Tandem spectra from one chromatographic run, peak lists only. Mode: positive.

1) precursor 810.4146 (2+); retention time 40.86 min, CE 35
666.0582;15, 679.7360;33, 680.5222;29, 722.5580;14, 736.5858;100, 737.5077;11, 788.5515;11, 1065.4867;9, 1164.5686;20, 1165.5310;11

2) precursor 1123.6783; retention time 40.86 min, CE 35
863.4822;3, 994.5493;8, 1037.6238;4, 1065.6355;100, 1095.6462;3, 1105.6216;23

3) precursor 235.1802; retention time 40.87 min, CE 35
86.0366;100, 87.0206;5

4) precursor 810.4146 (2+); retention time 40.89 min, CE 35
666.0411;13, 679.8455;33, 680.5860;23, 722.6031;12, 736.7000;100, 788.2266;16, 793.4302;9, 1164.4398;19, 1165.5442;12, 1221.5144;9

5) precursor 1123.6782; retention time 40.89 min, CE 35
863.4351;3, 994.5269;7, 1037.6173;4, 1065.5596;100, 1066.6660;2, 1095.5945;3, 1105.6023;23

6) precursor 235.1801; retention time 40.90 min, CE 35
86.0046;100, 87.0261;6

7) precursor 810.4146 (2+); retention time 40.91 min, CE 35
666.4711;11, 679.7827;33, 680.5032;37, 723.1585;9, 736.5339;100, 737.4311;16, 787.9022;9, 1164.5349;22, 1165.5231;12, 1221.4738;10

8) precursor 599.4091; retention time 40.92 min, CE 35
203.1791;13, 221.1474;100, 247.2208;11, 299.2039;14, 365.2119;8, 391.2931;34, 419.2838;13, 427.3259;25, 507.2496;36, 581.4650;34

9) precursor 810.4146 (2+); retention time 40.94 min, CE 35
666.1077;17, 679.7300;35, 680.5686;32, 722.6422;13, 736.5690;100, 737.5247;16, 788.0627;12, 1164.5016;19, 1165.5830;11, 1221.4690;10

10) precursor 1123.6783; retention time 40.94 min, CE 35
863.4312;3, 898.5253;2, 994.5125;8, 1037.5913;5, 1065.6096;100, 1095.6760;3, 1105.6196;25

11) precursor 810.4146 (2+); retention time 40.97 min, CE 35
666.0478;14, 680.0388;60, 681.0109;12, 722.6548;17, 736.6390;100, 737.5178;10, 788.0699;18, 1164.4989;22, 1165.5713;13, 1221.5900;9

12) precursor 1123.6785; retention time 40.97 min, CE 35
863.5073;3, 994.5562;7, 1037.5986;4, 1065.5737;100, 1095.6373;3, 1105.6113;26

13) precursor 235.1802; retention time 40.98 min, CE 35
86.0402;100, 87.0723;5

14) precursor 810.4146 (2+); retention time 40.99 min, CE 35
680.0334;56, 680.9839;11, 722.6356;13, 735.9996;12, 736.6160;100, 737.4632;19, 788.1000;18, 1065.5183;10, 1164.4509;21, 1165.5875;14

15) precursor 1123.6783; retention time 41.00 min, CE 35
863.4598;3, 994.4954;8, 1037.6233;4, 1065.5796;100, 1095.5569;4, 1105.6023;24

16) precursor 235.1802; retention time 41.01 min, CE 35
86.0041;100, 87.1393;6

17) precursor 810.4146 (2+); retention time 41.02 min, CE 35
666.0731;24, 680.0845;85, 681.0419;13, 736.3495;100, 737.0104;86, 788.1118;28, 1065.5745;12, 1164.5278;27, 1165.5511;16, 1221.5625;12

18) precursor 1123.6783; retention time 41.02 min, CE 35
863.5223;3, 994.5916;8, 1037.6665;4, 1065.6062;100, 1095.6515;4, 1105.6581;23

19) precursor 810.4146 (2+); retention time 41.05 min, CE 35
666.0720;23, 679.8566;52, 680.5897;44, 722.6769;22, 736.3589;100, 737.1724;86, 788.4647;16, 1164.5560;28, 1165.4932;21, 1221.4648;14

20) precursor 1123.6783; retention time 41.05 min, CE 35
863.4237;3, 994.5560;7, 1037.5781;4, 1065.5691;100, 1095.5552;4, 1105.5950;24

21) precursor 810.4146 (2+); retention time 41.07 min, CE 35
666.1216;25, 679.8649;52, 680.5103;38, 736.3550;100, 737.0355;69, 787.8558;16, 788.6483;16, 1065.4463;14, 1164.4519;32, 1165.5570;16

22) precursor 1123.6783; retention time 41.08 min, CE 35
863.6240;2, 994.5692;8, 1037.6373;4, 1065.5991;100, 1095.5543;3, 1105.5857;24

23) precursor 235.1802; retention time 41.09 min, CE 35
86.0356;100, 87.1324;5

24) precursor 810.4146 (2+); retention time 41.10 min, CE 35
666.0518;24, 679.8148;62, 680.5308;44, 736.3205;100, 737.0498;92, 787.7968;17, 788.5364;19, 1065.5222;14, 1164.4501;37, 1165.5469;18

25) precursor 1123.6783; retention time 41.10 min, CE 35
994.5063;6, 1037.6260;4, 1065.5300;100, 1095.5695;3, 1105.5825;25

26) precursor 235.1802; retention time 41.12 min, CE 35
86.0412;100, 87.0322;5

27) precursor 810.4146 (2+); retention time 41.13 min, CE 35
666.0406;24, 680.0611;85, 681.0114;14, 736.3421;100, 737.0628;82, 788.0499;25, 1065.4456;17, 1164.5608;32, 1165.5563;16, 1221.5659;16

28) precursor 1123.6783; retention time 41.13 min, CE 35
863.5968;2, 898.5608;2, 994.5380;7, 1037.5532;5, 1065.5729;100, 1095.5878;4, 1105.6090;25

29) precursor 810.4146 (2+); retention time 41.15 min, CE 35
665.8702;14, 680.0573;87, 722.8096;27, 736.3589;100, 737.0577;87, 787.8183;18, 788.5475;16, 1065.4600;15, 1164.5229;32, 1165.4532;20

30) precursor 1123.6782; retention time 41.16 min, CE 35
863.6039;3, 994.5710;9, 1037.5873;4, 1065.5847;100, 1066.4751;3, 1095.5894;4, 1105.6216;24

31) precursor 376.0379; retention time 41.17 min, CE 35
307.9826;100, 308.8871;7

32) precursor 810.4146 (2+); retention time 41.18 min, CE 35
666.1608;25, 679.8428;58, 680.5724;45, 722.6271;26, 736.3362;100, 737.0690;91, 788.0931;30, 1065.4226;16, 1164.5499;37, 1165.6432;19

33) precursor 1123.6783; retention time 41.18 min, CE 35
863.5010;2, 994.5735;7, 1037.6636;4, 1065.5786;100, 1066.5774;2, 1095.5580;3, 1105.5996;23

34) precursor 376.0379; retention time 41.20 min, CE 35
307.9625;100, 308.9677;6

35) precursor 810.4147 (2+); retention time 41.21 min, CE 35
666.0886;26, 679.8115;50, 680.5009;50, 723.0566;14, 736.3218;100, 737.0815;93, 788.0783;26, 1164.5367;30, 1165.5570;20, 1221.5435;15

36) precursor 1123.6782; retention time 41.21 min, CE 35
863.4708;2, 994.5154;8, 1037.5917;5, 1065.6084;100, 1095.6965;3, 1105.6241;25

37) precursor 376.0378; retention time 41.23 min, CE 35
307.9153;100, 309.0185;7

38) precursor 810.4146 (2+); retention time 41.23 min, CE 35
666.0789;20, 680.0197;70, 681.0159;10, 722.6223;21, 736.4444;100, 737.0730;51, 788.0878;20, 1164.5444;22, 1165.5891;16, 1221.5664;11

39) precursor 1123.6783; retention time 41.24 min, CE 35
863.4204;3, 994.5917;7, 1037.6290;4, 1065.5651;100, 1095.5459;3, 1105.6062;25

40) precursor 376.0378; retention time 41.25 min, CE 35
307.9365;100, 308.9977;5

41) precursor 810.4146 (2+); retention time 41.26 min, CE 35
665.8908;8, 666.5547;7, 679.7125;27, 680.5099;24, 722.5814;11, 736.6541;100, 788.0678;13, 1164.4476;18, 1165.5149;9, 1221.5701;8

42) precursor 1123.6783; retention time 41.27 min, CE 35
863.5072;3, 994.6235;6, 1037.6082;4, 1065.6321;100, 1066.5312;2, 1095.6193;3, 1105.6427;23

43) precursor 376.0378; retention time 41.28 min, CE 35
307.9683;100, 308.9429;7

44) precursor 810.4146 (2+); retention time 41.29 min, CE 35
665.8387;12, 680.0349;76, 722.6910;22, 736.4749;100, 737.1341;64, 788.1110;24, 1065.5149;14, 1164.5770;28, 1165.5277;19, 1221.4661;13

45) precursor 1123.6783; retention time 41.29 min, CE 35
863.4440;3, 994.5476;6, 1037.6384;4, 1065.5566;100, 1095.5408;3, 1105.6063;25

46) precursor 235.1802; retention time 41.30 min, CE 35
86.0384;100, 87.1528;5

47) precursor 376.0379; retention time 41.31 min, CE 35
307.9698;100, 308.9638;8

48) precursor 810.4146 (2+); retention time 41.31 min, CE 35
666.5570;12, 680.0409;79, 722.4619;13, 736.3665;100, 737.0312;72, 788.2395;26, 1065.4999;12, 1164.4851;30, 1165.5598;17, 1221.5142;13

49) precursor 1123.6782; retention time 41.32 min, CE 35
863.6219;3, 994.5056;8, 1037.5818;5, 1065.5645;100, 1095.5692;3, 1105.5435;25

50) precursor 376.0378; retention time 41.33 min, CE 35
307.9476;100, 308.9034;7

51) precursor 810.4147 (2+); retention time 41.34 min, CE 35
666.1716;20, 679.8724;66, 680.5858;34, 723.0412;14, 736.3401;100, 737.0546;82, 787.8127;13, 788.5562;18, 1164.4971;32, 1165.5557;17

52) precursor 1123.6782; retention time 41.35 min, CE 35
863.5828;2, 994.5295;7, 1037.6211;4, 1065.5813;100, 1066.5515;2, 1095.5881;4, 1105.6415;24

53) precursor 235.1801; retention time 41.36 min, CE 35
86.0442;100, 87.1046;6

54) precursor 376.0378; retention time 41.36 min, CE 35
307.9921;100, 308.9386;8

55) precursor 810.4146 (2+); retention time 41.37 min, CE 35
666.0806;25, 680.0642;82, 722.6349;24, 736.3598;100, 737.0656;87, 788.0182;21, 1065.3770;12, 1164.5316;31, 1165.4946;18, 1221.5338;12

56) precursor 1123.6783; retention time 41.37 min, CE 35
863.5410;3, 994.6133;7, 1037.6179;4, 1065.5847;100, 1066.4358;2, 1095.6057;4, 1105.6266;25

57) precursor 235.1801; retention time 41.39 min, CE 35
86.0414;100, 87.1037;5

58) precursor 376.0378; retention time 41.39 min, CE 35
307.9740;100, 308.9350;6

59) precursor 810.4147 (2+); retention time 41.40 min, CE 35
666.0974;22, 679.8074;66, 680.4340;33, 722.6513;24, 736.3638;100, 737.0566;84, 788.0649;28, 1065.5587;15, 1164.5488;34, 1165.6031;20

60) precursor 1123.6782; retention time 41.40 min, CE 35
863.4054;3, 994.4858;8, 1037.6635;4, 1065.5427;100, 1066.6060;2, 1095.6135;4, 1105.5959;26

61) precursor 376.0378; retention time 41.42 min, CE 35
226.2858;2, 307.9326;100, 308.9947;7

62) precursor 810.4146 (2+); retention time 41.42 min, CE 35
665.8444;18, 679.7579;54, 680.5065;56, 722.6146;22, 736.3665;100, 737.0784;91, 788.0772;31, 1065.5011;13, 1164.4653;32, 1165.5262;21

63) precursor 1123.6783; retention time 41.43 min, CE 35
863.5748;2, 994.5614;7, 1037.6018;4, 1065.5828;100, 1095.5104;3, 1105.6084;24

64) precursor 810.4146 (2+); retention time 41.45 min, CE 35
666.0818;23, 680.1716;100, 722.6667;24, 736.3389;100, 737.0670;90, 788.5917;18, 1065.4214;16, 1164.4917;35, 1165.5597;19, 1221.5520;16

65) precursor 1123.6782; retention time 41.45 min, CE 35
863.6770;2, 994.5984;8, 1037.6062;4, 1065.6106;100, 1095.6943;3, 1105.6433;24

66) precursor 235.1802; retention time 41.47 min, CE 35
86.0573;100, 87.1014;5

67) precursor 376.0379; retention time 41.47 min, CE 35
226.3199;3, 307.9602;100, 308.9556;9

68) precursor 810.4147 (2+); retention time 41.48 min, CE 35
666.0892;23, 679.7880;52, 680.5845;43, 722.6947;20, 736.3296;100, 737.0757;75, 787.8414;13, 788.5959;15, 1164.5190;30, 1165.5458;17

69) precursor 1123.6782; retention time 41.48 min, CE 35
863.5258;3, 994.5605;7, 1037.6229;4, 1065.5513;100, 1095.5873;3, 1105.5981;24

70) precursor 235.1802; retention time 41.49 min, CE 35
86.0228;100, 87.0739;5

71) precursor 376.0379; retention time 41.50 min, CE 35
226.2908;2, 307.9472;100, 308.9924;5

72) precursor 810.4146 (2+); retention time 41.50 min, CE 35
665.8514;13, 680.0103;77, 680.9886;14, 722.6201;18, 736.3809;100, 737.1553;62, 788.4686;17, 1164.5330;28, 1165.5490;14, 1221.5691;13

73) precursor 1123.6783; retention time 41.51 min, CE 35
863.4845;3, 994.6287;8, 1037.6353;4, 1065.5623;100, 1095.5417;3, 1105.5466;22

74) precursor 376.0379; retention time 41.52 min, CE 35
307.9265;100, 308.9919;5

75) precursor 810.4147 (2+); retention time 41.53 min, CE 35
666.0650;23, 680.0750;78, 681.0129;14, 722.2972;13, 736.3292;100, 737.1774;80, 788.0886;23, 1065.3884;14, 1164.4993;28, 1165.5226;17

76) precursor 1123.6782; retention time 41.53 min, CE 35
863.4475;3, 994.5575;7, 1037.5981;4, 1065.5710;100, 1095.5686;3, 1105.6292;24

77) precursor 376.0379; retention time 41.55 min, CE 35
307.9590;100, 309.0635;7

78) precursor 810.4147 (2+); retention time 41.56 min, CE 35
666.1731;12, 679.5602;12, 680.2137;49, 723.1162;8, 736.5848;100, 737.5468;15, 787.7578;9, 788.5587;10, 1164.5100;18, 1165.5413;13

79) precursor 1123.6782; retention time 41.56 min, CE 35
863.3843;2, 994.5498;7, 1037.6122;5, 1065.5450;100, 1095.5903;3, 1105.6207;25

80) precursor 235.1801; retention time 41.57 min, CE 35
86.0343;100, 87.0948;5

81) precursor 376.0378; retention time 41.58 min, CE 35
307.9622;100, 309.0565;5

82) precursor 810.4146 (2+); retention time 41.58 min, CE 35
666.1108;24, 680.0831;72, 722.4434;12, 736.3703;100, 737.0594;77, 788.1194;21, 1065.4431;12, 1164.5167;29, 1165.5293;13, 1221.5581;13

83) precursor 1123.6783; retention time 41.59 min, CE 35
863.5662;2, 994.5369;8, 1037.6648;4, 1065.5585;100, 1095.5791;4, 1105.5837;24

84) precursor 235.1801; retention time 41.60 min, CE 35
86.0090;100, 87.0620;6

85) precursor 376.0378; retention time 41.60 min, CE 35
307.9525;100, 309.0097;5

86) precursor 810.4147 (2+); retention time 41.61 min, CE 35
665.8878;11, 679.7831;35, 680.5560;27, 722.5420;14, 736.5818;100, 737.5279;13, 788.1187;19, 1164.5149;20, 1165.5173;10, 1221.5671;9

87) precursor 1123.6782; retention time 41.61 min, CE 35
863.4427;3, 994.5186;7, 1037.5754;5, 1065.6069;100, 1095.6644;3, 1105.5916;24

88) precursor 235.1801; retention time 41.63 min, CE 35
86.0213;100, 87.0028;5

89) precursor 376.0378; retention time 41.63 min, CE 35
307.9937;100, 309.0265;6

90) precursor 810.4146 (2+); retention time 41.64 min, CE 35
666.1073;26, 680.0172;79, 680.9772;15, 722.7453;23, 736.3333;100, 737.0958;78, 788.1650;21, 1065.4865;12, 1164.5632;31, 1165.5225;16

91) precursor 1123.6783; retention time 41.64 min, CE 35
863.5006;2, 994.5106;7, 1037.6078;5, 1065.6154;100, 1095.6368;3, 1105.5712;25

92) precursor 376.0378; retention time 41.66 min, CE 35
307.9659;100, 309.0104;7

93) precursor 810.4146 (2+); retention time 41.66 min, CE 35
666.5551;9, 679.8117;36, 680.5884;27, 722.5797;14, 736.5800;100, 737.4599;16, 788.0498;14, 1065.4546;8, 1164.5637;18, 1165.5417;10

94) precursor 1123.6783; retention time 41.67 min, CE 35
863.4679;3, 898.5059;2, 994.5503;9, 1037.6475;5, 1065.6190;100, 1095.6270;4, 1105.6479;23

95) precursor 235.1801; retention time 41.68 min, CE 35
86.0437;100, 87.1303;6

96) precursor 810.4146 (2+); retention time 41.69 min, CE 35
666.0634;20, 680.0612;75, 722.6387;27, 736.3982;100, 737.1481;85, 787.7984;17, 1065.4529;15, 1164.5205;34, 1165.5463;17, 1221.5488;15

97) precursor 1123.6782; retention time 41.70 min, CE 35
863.4547;3, 994.5747;7, 1037.5977;5, 1065.5769;100, 1095.6284;4, 1105.5830;25

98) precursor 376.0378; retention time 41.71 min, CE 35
307.9103;100, 309.0557;9

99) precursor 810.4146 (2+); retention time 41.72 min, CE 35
666.0898;15, 680.0538;56, 722.6409;11, 736.0847;13, 736.7513;100, 788.2036;16, 793.2523;10, 1065.5115;9, 1164.5742;20, 1165.4978;10

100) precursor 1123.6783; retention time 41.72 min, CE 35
863.4852;3, 994.5374;7, 1037.6711;4, 1065.6011;100, 1095.6394;4, 1105.5983;25

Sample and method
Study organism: Cucurbita maxima
Instrument: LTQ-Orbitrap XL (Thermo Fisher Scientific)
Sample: tissue: fruit; isolate: KDRI2022_SE67_CM0001; organism: Cucurbita maxima; treatment: boiled
Title: LC-MS analysis of boiled squash
